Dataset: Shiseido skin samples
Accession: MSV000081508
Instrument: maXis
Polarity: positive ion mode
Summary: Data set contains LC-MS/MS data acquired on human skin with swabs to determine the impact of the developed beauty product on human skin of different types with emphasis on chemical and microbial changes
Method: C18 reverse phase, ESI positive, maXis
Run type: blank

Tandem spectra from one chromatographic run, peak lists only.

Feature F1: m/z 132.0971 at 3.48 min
strong (>30%): 86.0945 113.9604

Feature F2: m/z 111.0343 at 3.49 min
strong (>30%): 88.0230 99.0096
medium (5-30%): 79.0131 100.1394 105.0148
weak (<5%): 100.0296

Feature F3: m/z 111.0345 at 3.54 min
strong (>30%): 79.0159 88.0206 97.0271

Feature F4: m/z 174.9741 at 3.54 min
strong (>30%): 130.0372 138.9634 156.9560
medium (5-30%): 158.0155 158.8297

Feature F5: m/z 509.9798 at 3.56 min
strong (>30%): 239.9910 452.4978 463.8497 503.1167 506.9803 507.5004 508.0067
medium (5-30%): 321.9238 352.1916 498.4986

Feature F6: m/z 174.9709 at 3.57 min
strong (>30%): 130.0408 144.0528 148.0273 156.9751 158.0007
medium (5-30%): 155.9212

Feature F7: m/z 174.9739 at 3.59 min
strong (>30%): 125.0053 139.9656 156.9640
medium (5-30%): 127.0012 158.1351

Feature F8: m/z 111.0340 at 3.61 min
strong (>30%): 82.0209 87.0033 96.0110 97.0274

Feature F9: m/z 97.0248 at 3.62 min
strong (>30%): 97.0057
medium (5-30%): 96.0240

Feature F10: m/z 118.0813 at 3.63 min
strong (>30%): 98.9595

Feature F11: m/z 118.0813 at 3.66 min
strong (>30%): 118.0853
medium (5-30%): 100.0220
weak (<5%): 103.5956

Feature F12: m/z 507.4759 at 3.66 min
strong (>30%): 207.0083 261.9131 332.8737 392.8489 446.8691 451.4929 498.4858 498.9886 499.5067 503.3099

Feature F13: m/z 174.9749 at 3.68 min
strong (>30%): 174.9749
medium (5-30%): 156.9763
weak (<5%): 154.6054

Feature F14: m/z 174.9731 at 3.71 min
strong (>30%): 116.9771 148.0469 156.9801 157.9992 164.0646
medium (5-30%): 115.9570

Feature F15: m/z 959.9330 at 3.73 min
strong (>30%): 446.4241 557.0023 643.1085 651.4462 666.6960 738.6782 744.6685 783.6489 800.6655 957.9695

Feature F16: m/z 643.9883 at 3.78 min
strong (>30%): 252.9874 336.8282 362.2159 428.8361 428.9067 457.8177 549.4832 552.2908 553.1973 614.0570

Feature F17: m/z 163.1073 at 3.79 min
strong (>30%): 84.9572 93.0353 111.0417 116.0035 143.9962 144.9973 145.1023
medium (5-30%): 97.0467 142.9998 144.0472

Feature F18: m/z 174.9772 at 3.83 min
strong (>30%): 80.0478 130.0404 149.0200
medium (5-30%): 103.8470

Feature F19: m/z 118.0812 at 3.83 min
strong (>30%): 100.9960 106.4956

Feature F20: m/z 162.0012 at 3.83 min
strong (>30%): 100.9466 134.9785 151.8092

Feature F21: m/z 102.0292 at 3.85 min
strong (>30%): 81.0120 84.9573
medium (5-30%): 89.8714
weak (<5%): 88.0207

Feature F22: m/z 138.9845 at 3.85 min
strong (>30%): 84.9593 102.9710 120.9801

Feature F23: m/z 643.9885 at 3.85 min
strong (>30%): 182.0769 315.2036 418.3842 458.8207 469.4994 538.7694 573.7141 606.6650 608.7674
medium (5-30%): 467.8260

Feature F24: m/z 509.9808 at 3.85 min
strong (>30%): 287.8410 359.0748 380.3478 406.0297 423.9910 433.9479 488.8091 498.4886 507.4954 507.9991

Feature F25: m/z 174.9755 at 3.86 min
strong (>30%): 106.9833 150.0448 156.9714
medium (5-30%): 164.9511

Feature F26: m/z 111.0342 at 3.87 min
strong (>30%): 77.9958 79.0161 86.9993 88.0200 97.0276 99.0143
medium (5-30%): 92.9571 100.0148

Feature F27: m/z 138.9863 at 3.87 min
strong (>30%): 84.9572 102.9701 120.9813

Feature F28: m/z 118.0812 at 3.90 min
strong (>30%): 115.5028
medium (5-30%): 76.4619 111.2277

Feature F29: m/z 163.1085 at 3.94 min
strong (>30%): 125.0580 125.9848 143.9975 145.1013
medium (5-30%): 95.0141 144.0864

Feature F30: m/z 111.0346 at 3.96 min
strong (>30%): 79.0179 88.0213 97.0273 99.0093
medium (5-30%): 101.0920

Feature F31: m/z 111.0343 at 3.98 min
strong (>30%): 88.0206 97.0262 111.0351
weak (<5%): 93.9498

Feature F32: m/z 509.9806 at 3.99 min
strong (>30%): 433.9438 498.4954 507.4950
medium (5-30%): 332.8504 370.8404 429.8629 434.8506 452.0043 469.8491 509.9778

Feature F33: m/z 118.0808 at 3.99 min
strong (>30%): 118.0353 118.0857

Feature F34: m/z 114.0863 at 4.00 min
strong (>30%): 78.9946

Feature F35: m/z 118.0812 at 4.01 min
strong (>30%): 118.0846
medium (5-30%): 100.9985 113.9572

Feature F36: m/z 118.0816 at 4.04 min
strong (>30%): 83.9744 116.0012 118.0837
medium (5-30%): 92.8792 92.9759

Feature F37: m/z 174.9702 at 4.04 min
strong (>30%): 129.0684 132.0400 158.0050
medium (5-30%): 154.9539

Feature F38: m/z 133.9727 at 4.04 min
strong (>30%): 113.9628 117.9568
medium (5-30%): 104.1330

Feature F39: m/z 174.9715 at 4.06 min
strong (>30%): 156.9637

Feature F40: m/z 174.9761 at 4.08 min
strong (>30%): 134.9717 135.0898 156.9732

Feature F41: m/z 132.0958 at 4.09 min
strong (>30%): 86.0908

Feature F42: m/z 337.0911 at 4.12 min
strong (>30%): 273.8935 274.8974 281.8662 300.8880 302.8875 320.9925 326.0127 326.9052 330.8807 334.9298

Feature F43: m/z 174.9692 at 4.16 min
strong (>30%): 138.9509 148.0480 153.0905 156.9751 157.9758

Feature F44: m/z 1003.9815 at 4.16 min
strong (>30%): 683.7206 943.9893 945.0036
medium (5-30%): 84.9088 643.8518 738.7081 744.5305 819.6294 841.0206 944.0596

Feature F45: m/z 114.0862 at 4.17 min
strong (>30%): 114.0899
medium (5-30%): 90.9397
weak (<5%): 103.0950

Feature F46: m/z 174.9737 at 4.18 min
strong (>30%): 174.9766
medium (5-30%): 130.0222 134.9747 156.9737 170.9630
weak (<5%): 115.0309

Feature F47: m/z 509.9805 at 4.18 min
strong (>30%): 507.4969
medium (5-30%): 331.0337 386.8636 451.3697 451.4814 453.9542 465.0041 498.4888 498.6579 498.9919

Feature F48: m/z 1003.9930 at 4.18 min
strong (>30%): 943.9847 945.0048
medium (5-30%): 278.9057 569.6972 666.0944 683.6403 775.0059 780.7530 944.2543 1001.0380

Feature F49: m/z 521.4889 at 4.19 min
strong (>30%): 498.4956 507.4948 507.9879 516.5082
medium (5-30%): 117.9974 120.0254 318.8805 383.3975 418.9253 508.5293

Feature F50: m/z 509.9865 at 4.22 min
strong (>30%): 498.4854 507.4950 507.9946
medium (5-30%): 249.0013 321.3900 328.4042 384.8969 448.9169 452.4658 478.8653

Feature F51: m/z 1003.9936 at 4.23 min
strong (>30%): 943.9977
medium (5-30%): 84.9103 494.2911 689.1509 908.1328 944.0967 944.2190 944.9755 945.0323 946.0190

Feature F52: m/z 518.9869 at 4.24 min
strong (>30%): 173.9900 271.9196 297.8311 395.4823 498.4952 507.4308 507.5003 516.5240
medium (5-30%): 375.8671 508.4974

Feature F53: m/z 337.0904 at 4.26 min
strong (>30%): 194.9084 252.1886 264.8855 291.9012 292.8630 295.9810 297.1260 299.8925 311.2304 316.0196

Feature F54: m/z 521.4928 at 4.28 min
strong (>30%): 236.9625 498.4897 507.4961 508.0019 517.5010
medium (5-30%): 250.9094 331.0246 442.8369 499.9305 500.7959

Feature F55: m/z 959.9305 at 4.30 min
strong (>30%): 127.0739 510.3210 607.7003 629.7049 654.3700 689.4138 715.4724 721.1729 764.6975 812.9245

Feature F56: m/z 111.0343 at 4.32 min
strong (>30%): 79.0164 88.0234 89.0200 92.9454 98.9876
medium (5-30%): 91.0255

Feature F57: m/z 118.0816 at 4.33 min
strong (>30%): 118.0827
medium (5-30%): 88.4881 100.0215

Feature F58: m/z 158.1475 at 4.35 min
strong (>30%): 131.9704 134.9751

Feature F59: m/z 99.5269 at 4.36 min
strong (>30%): 79.0144 82.0650 88.0220 97.0176
medium (5-30%): 90.9858

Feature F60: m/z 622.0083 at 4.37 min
strong (>30%): 268.9924 290.9300 391.9651 393.9704 475.9912 539.9986
medium (5-30%): 181.0244 287.9492 331.9601 532.8678

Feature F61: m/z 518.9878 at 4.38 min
strong (>30%): 395.4811 499.0064 507.5001 508.0040 509.9990
medium (5-30%): 186.9910 215.9057 446.8058 451.4917 498.4831

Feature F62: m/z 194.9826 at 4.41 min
strong (>30%): 125.0945 136.0041 176.9780
medium (5-30%): 135.0433 145.0694 159.9656 177.0516 177.0721

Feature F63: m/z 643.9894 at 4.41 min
strong (>30%): 334.8130 341.8571 349.8963 395.7876 468.3679 507.2118 539.8906 577.2528 597.2787 601.7264

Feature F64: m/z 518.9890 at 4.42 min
strong (>30%): 396.4814 403.9192 429.3715 451.4792 498.4934 507.4978 507.9940 518.9966
medium (5-30%): 349.0140 447.9375

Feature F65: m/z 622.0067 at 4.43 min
strong (>30%): 225.9065 269.9447 301.8645 437.8407 477.9959 517.8092 550.9749 555.7817 577.4835
medium (5-30%): 475.9947

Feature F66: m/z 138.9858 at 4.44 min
strong (>30%): 84.9584 102.9695 120.9801
medium (5-30%): 114.0864 122.0827
weak (<5%): 84.9942 121.9396

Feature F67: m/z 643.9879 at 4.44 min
strong (>30%): 262.8947 333.8135 382.7420 484.9820 486.8001 522.8697 530.2844 530.4503 553.7800 624.9439

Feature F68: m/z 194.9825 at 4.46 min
strong (>30%): 174.0930 176.9814
medium (5-30%): 132.9695 135.0469 175.9713 178.9879 189.0450

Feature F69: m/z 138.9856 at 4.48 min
strong (>30%): 84.9588 102.9713 120.9827 138.9896
weak (<5%): 97.9550

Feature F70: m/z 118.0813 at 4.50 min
strong (>30%): 118.0867
medium (5-30%): 118.0330
weak (<5%): 118.4647

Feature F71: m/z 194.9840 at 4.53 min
strong (>30%): 176.9803
medium (5-30%): 141.0980 158.9814 177.9733 178.0003

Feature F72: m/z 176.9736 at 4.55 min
strong (>30%): 122.9518 133.9760 142.9817 158.9661
medium (5-30%): 115.9925

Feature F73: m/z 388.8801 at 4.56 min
strong (>30%): 210.0424 238.8669 266.8561 292.9102 296.8402 334.8578 347.8567 368.8801 370.8808 371.9638

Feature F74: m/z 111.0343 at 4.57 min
strong (>30%): 79.0160 92.9969 97.0266 99.0127 100.0299
medium (5-30%): 98.9165

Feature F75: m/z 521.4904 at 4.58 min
strong (>30%): 479.8072 507.5025
medium (5-30%): 319.8366 331.8925 393.8016 432.3938 435.8152 476.9619 480.9760 499.0020

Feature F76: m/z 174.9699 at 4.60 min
strong (>30%): 114.9354 130.0368 138.9597 143.9793
medium (5-30%): 97.0773

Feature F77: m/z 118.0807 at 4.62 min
strong (>30%): 118.0846
medium (5-30%): 101.0234

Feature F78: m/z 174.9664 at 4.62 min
strong (>30%): 135.9500 148.0470 156.9713

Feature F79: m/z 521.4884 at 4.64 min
strong (>30%): 498.4877 507.5063
medium (5-30%): 323.8741 444.8277 455.3063 480.4796 507.9797 508.5177 510.9194 518.9645

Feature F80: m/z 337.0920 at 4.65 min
strong (>30%): 195.9098 202.1147 246.7381 284.8734 288.9034 289.0081 297.8917 301.1338 321.0941 335.2105

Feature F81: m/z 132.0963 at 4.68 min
strong (>30%): 113.9661
medium (5-30%): 121.9943

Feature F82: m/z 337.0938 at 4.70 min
strong (>30%): 223.0564 230.9357 233.8917 243.8628 274.9281 302.8851 307.1465 308.9148 334.8986 335.1309

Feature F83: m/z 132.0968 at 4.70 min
strong (>30%): 86.0976 113.9622
medium (5-30%): 90.9486 111.9920

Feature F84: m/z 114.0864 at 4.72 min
strong (>30%): 114.0917

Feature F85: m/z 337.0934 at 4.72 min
strong (>30%): 159.0192 203.9127 224.9110 240.8895 283.0001 296.9174 309.8882 312.9155 321.1970 328.4029

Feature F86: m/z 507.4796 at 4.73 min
strong (>30%): 300.8612 347.3352 362.4162 370.8733 410.8438 429.8378 449.4455 460.4840 498.4935 500.8498

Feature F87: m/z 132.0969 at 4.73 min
strong (>30%): 86.0979 113.9622 132.0997
medium (5-30%): 114.9345

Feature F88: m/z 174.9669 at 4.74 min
strong (>30%): 133.9268 156.9996

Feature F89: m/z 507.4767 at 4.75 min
strong (>30%): 169.9513 314.8473 384.3407 419.8097 452.8095 463.9891 480.4796 498.4870 498.6046 498.9911

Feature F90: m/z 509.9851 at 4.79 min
strong (>30%): 329.8852 507.4957 507.9969
medium (5-30%): 285.8261 348.9917 362.3120 383.2935 452.8047 472.8004 507.6849

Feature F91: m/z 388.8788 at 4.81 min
strong (>30%): 282.8881 290.8878 290.9130 311.8795 314.8690 341.8637 352.8692 370.8841 372.8754 379.8798

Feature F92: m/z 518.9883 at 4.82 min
strong (>30%): 150.9660 227.9982 264.8363 342.3496 490.8054 490.9160 498.4945 499.8362 504.0877 507.5007

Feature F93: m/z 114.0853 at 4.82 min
strong (>30%): 110.0137

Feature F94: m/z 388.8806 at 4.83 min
strong (>30%): 261.9098 274.8882 310.9134 312.9166 336.8590 350.8713 352.8635 370.8829 377.0423 378.8670

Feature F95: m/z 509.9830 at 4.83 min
strong (>30%): 325.8181 326.8273 498.4872 498.6056 498.9955 507.5012 508.1675
medium (5-30%): 299.9034 320.9140 428.1685

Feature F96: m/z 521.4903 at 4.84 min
strong (>30%): 507.4944
medium (5-30%): 106.9025 377.8871 427.8459 471.8613 486.8580 501.2215 501.6536 508.5084 511.0411

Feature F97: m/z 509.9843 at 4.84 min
strong (>30%): 238.9584 380.3060 407.8620 450.8176 498.4916 507.4945
medium (5-30%): 171.0129 247.9290 262.1581 499.0161

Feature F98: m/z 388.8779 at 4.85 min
strong (>30%): 274.8911 310.9093 316.8480 334.8414 335.8770 349.3547 367.4153 368.8780 370.8923 387.2806

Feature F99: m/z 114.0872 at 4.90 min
strong (>30%): 114.0895
medium (5-30%): 114.0538

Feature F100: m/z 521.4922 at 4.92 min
strong (>30%): 498.4910
medium (5-30%): 250.9129 304.8568 319.9332 321.9693 395.4814 467.3025 468.8374 488.8052 497.2978

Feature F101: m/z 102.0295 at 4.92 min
strong (>30%): 79.0160 84.9579 88.0246 91.0273

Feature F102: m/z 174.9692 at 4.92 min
strong (>30%): 156.9598
medium (5-30%): 125.6465 129.0769

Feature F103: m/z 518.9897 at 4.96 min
strong (>30%): 89.0577 400.2678 498.4887 507.4968
medium (5-30%): 133.0774 133.0921 395.8488 447.1602 498.6613 517.1406

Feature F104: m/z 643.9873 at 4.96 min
strong (>30%): 322.8403 335.4064 375.8031 459.3416 463.9630 486.7639 497.8941 505.4535 546.2767 585.0023

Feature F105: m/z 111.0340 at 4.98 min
strong (>30%): 87.0049 88.0214
medium (5-30%): 91.0244 100.0278 100.9842

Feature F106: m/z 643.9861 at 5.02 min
strong (>30%): 340.8688 348.8734 386.2070 440.8068 445.4684 467.8528 468.9019 495.8237 528.3252 636.6729

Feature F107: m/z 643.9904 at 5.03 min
strong (>30%): 203.9994 263.8889 318.9667 370.7907 373.0153 429.3486 467.8344 522.7889 615.2418 641.0731

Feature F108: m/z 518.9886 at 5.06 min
strong (>30%): 507.4969
medium (5-30%): 133.0851 174.0778 177.1111 402.8672 426.1776 433.9426 488.3906 503.0294 507.5502

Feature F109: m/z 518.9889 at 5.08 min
strong (>30%): 219.0656 328.2077 415.2618 416.8198 430.1979 473.3403 498.4977 507.4923
medium (5-30%): 429.8918 433.8487

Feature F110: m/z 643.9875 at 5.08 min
strong (>30%): 89.0570 286.8721 382.8456 431.9418 468.8245 480.3447 513.5028 527.7894 597.0270 616.9958

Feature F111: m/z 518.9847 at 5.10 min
strong (>30%): 133.0844 342.9142 367.8167 392.8255 394.9630 498.4990 498.9889 507.4883
medium (5-30%): 410.8357 498.5567

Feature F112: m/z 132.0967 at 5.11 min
strong (>30%): 86.0957 132.1007
medium (5-30%): 90.9418 113.9608

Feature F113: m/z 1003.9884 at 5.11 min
strong (>30%): 943.9805 944.9969
medium (5-30%): 189.1476 483.2477 645.1668 674.8178 756.6544 838.6636 942.0999 946.0754

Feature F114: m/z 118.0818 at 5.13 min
strong (>30%): 118.0877
medium (5-30%): 118.0341 118.0534

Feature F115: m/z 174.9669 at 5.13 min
strong (>30%): 156.9661 162.9725
medium (5-30%): 128.5200

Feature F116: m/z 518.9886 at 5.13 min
strong (>30%): 229.0116 342.9170 357.8635 373.9057 378.8468 408.8152 446.8911 465.3118 498.4879 507.5017

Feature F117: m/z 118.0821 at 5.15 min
strong (>30%): 118.0839
medium (5-30%): 106.5342
weak (<5%): 101.2814

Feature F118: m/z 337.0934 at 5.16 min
strong (>30%): 184.9357 290.9456 297.8961 319.8789 320.9914 331.2159
medium (5-30%): 329.8748
